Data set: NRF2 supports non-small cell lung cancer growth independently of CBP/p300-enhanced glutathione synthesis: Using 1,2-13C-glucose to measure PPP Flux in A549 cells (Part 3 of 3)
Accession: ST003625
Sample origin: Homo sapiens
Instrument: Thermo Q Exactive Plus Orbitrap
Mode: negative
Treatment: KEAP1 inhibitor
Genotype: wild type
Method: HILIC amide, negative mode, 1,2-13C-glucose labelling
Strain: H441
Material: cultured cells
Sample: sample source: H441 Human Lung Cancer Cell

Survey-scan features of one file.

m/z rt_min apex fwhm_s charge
169.849 1.40 4.7e6 12 -
180.841 1.40 2.9e6 9 -
301.683 1.40 4.5e5 10 -
171.847 1.41 1.5e6 11 -
224.763 1.41 5.8e5 12 -
112.998 1.41 2.6e6 5 -
260.781 1.41 6.5e5 12 -
313.696 1.41 4.9e5 9 -
220.767 1.41 3.7e5 12 -
99.019 1.42 3.4e5 9 -
65.013 1.42 2.5e6 5 -
184.822 1.42 6.2e5 9 -
146.907 1.42 4.8e5 1 -
349.998 1.42 3.3e5 8 -
178.843 1.43 2.8e6 9 -
272.069 1.43 5.7e5 7 -
179.844 1.43 4.1e5 8 -
182.824 1.43 1.2e6 9 -
116.927 1.43 1.1e6 4 -
248.963 1.44 4.2e5 24 -
353.993 1.44 3.6e5 7 -
65.013 1.44 2.0e6 1 -
394.818 1.44 5.8e5 12 -
303.681 1.44 5.7e5 10 -
270.071 1.44 5.2e5 8 -
311.698 1.44 4.1e5 10 -
351.995 1.45 6.6e5 8 -
140.985 1.45 5.0e5 14 -
180.826 1.45 6.5e5 9 -
222.765 1.46 7.5e5 13 -
168.998 1.47 7.3e5 9 -
116.927 1.48 1.4e6 2 -
129.029 1.48 6.7e5 4 -
65.013 1.49 1.8e6 6 -
249.100 1.49 3.2e5 24 -
238.036 1.51 1.1e6 3 -
134.894 1.51 7.4e5 11 -
99.044 1.51 4.9e5 5 -
61.017 1.53 4.9e6 2 -
156.990 1.53 5.1e5 53 -
116.927 1.54 2.6e6 5 -
122.975 1.55 1.1e6 1 -
146.965 1.56 1.6e6 3 -
194.996 1.56 3.4e5 9 -
127.000 1.57 9.9e5 22 -
127.039 1.57 3.6e5 17 -
167.054 1.57 3.3e5 5 -
65.013 1.59 2.0e6 2 -
112.984 1.59 6.2e5 49 -
166.050 1.59 3.2e6 5 -
131.034 1.59 9.0e5 14 -
172.957 1.59 4.2e5 8 -
133.041 1.59 4.0e5 16 -
134.046 1.59 1.9e6 7 -
111.019 1.59 1.5e6 5 1
122.975 1.59 1.4e6 13 -
241.083 1.59 3.2e5 8 -
119.016 1.60 7.3e5 54 -
125.899 1.61 8.0e5 18 -
275.069 1.61 5.0e5 13 -
281.249 1.61 3.6e5 52 -
248.984 1.61 3.6e5 11 -
157.050 1.61 3.4e5 13 -
87.044 1.62 1.1e6 18 -
89.014 1.62 1.0e6 1 -
148.906 1.62 4.4e5 7 -
116.927 1.63 2.2e6 4 -
65.013 1.63 2.0e6 3 -
115.014 1.63 1.3e6 5 -
89.051 1.64 4.2e5 13 -
87.008 1.65 2.9e6 2 -
65.013 1.65 2.2e6 3 1
174.996 1.65 6.5e5 19 -
157.025 1.66 3.8e5 5 -
128.017 1.66 3.4e5 14 -
137.023 1.66 3.2e5 10 -
181.014 1.66 2.0e6 5 1
89.014 1.66 3.1e6 2 -
90.016 1.67 8.0e5 1 -
134.046 1.68 1.8e6 4 -
112.003 1.68 3.5e5 9 -
146.965 1.68 2.1e6 12 -
87.008 1.69 3.7e6 3 -
215.031 1.69 3.4e5 18 -
202.108 1.70 3.5e5 12 -
65.013 1.70 2.0e6 6 -
137.986 1.70 6.6e5 2 -
248.986 1.70 4.1e5 15 -
127.896 1.70 3.5e5 25 -
101.023 1.71 3.7e5 7 -
116.927 1.72 3.5e6 5 -
134.046 1.72 1.6e6 7 -
221.045 1.73 4.1e5 3 -
200.129 1.74 4.4e5 5 -
248.963 1.74 3.9e5 3 -
141.016 1.75 4.7e6 1 -
87.008 1.75 4.1e6 3 -
132.867 1.75 4.6e5 9 -
141.016 1.76 4.7e6 6 -
146.907 1.77 9.4e5 38 -
179.958 1.77 5.7e5 17 -
192.066 1.78 2.5e6 21 -
171.065 1.78 3.5e5 11 -
168.066 1.78 1.0e6 13 1
248.846 1.78 3.2e5 7 -
79.956 1.79 4.1e5 4 -
215.023 1.79 4.4e5 7 -
117.928 1.80 6.8e5 6 -
176.038 1.80 2.4e6 27 -
65.013 1.81 1.8e6 2 -
560.876 1.81 4.4e5 29 -
201.076 1.81 4.6e5 5 -
316.035 1.81 4.0e5 21 -
98.060 1.82 6.7e5 22 -
254.044 1.82 5.3e5 6 1
248.986 1.82 4.1e5 6 -
281.063 1.82 3.4e5 6 -
134.864 1.83 3.5e5 12 -
134.046 1.84 1.4e6 2 -
207.865 1.84 5.6e5 20 -
200.016 1.84 5.4e5 24 -
203.026 1.85 3.1e6 24 -
203.056 1.85 6.4e5 16 -
172.021 1.86 9.2e5 25 -
125.899 1.86 6.5e5 3 -
136.891 1.86 5.5e5 5 -
61.017 1.86 4.1e6 2 -
65.013 1.86 2.3e6 5 -
158.938 1.87 4.7e5 18 -
134.894 1.87 1.7e6 5 -
202.023 1.87 5.1e5 24 -
89.990 1.88 6.2e5 5 -
134.046 1.89 1.4e6 2 -
96.975 1.89 9.8e5 9 -
148.906 1.89 4.2e5 5 -
88.011 1.89 4.0e5 24 -
99.008 1.89 4.9e5 5 -
83.024 1.89 3.5e5 23 -
141.016 1.90 4.4e6 1 -
134.046 1.91 1.4e6 2 -
73.028 1.91 7.9e5 5 -
125.899 1.91 7.4e5 1 -
401.078 1.91 6.7e5 25 -
92.022 1.91 5.6e5 22 -
207.988 1.91 7.1e5 19 -
79.956 1.91 6.2e5 15 -
248.985 1.92 3.6e5 12 -
342.908 1.92 3.5e5 9 -
65.013 1.93 1.6e6 3 -
141.016 1.94 4.3e6 2 -
194.905 1.94 2.0e6 11 -
96.975 1.94 9.6e5 3 -
148.906 1.95 4.1e5 1 -
148.906 1.96 3.9e5 1 -
123.901 1.97 2.3e6 26 -
277.110 1.98 5.9e5 5 -
255.100 1.98 4.4e5 7 -
65.013 1.98 1.9e6 1 -
453.228 1.98 4.1e5 8 1
158.081 1.99 3.3e5 21 -
87.008 1.99 4.9e6 3 -
357.240 1.99 5.6e5 7 -
166.017 2.00 1.4e6 2 -
193.071 2.00 3.6e5 6 -
141.016 2.00 4.7e6 4 -
65.013 2.00 2.6e6 3 -
116.927 2.00 2.1e6 4 -
248.846 2.00 3.1e5 6 -
137.035 2.01 3.2e6 2 -
195.078 2.01 1.2e6 6 -
178.951 2.01 4.4e5 23 -
248.987 2.03 4.2e5 9 -
141.016 2.03 4.5e6 1 -
137.035 2.03 4.2e6 4 1
93.045 2.04 8.8e5 5 -
148.906 2.05 3.4e5 3 -
141.016 2.05 4.9e6 4 -
123.901 2.05 3.2e6 5 -
105.016 2.05 4.7e5 5 -
249.100 2.06 3.2e5 7 -
212.834 2.07 6.2e5 4 -
189.076 2.07 6.1e5 3 -
147.976 2.07 5.1e5 2 -
214.832 2.07 6.6e5 3 -
92.927 2.08 1.5e6 1 -
135.894 2.08 8.2e5 1 -
117.055 2.08 3.8e5 7 -
248.963 2.08 3.6e5 16 -
134.046 2.08 1.7e6 6 -
195.087 2.08 1.3e6 5 1
155.865 2.08 3.2e5 18 -
231.055 2.09 5.0e5 3 -
153.868 2.09 4.1e5 23 -
212.950 2.09 1.8e6 3 -
159.938 2.09 9.7e5 14 -
160.935 2.10 3.8e6 14 -
122.975 2.10 1.9e6 4 -
188.035 2.10 1.1e6 12 -
82.953 2.10 9.0e5 30 -
171.042 2.10 8.3e5 5 -
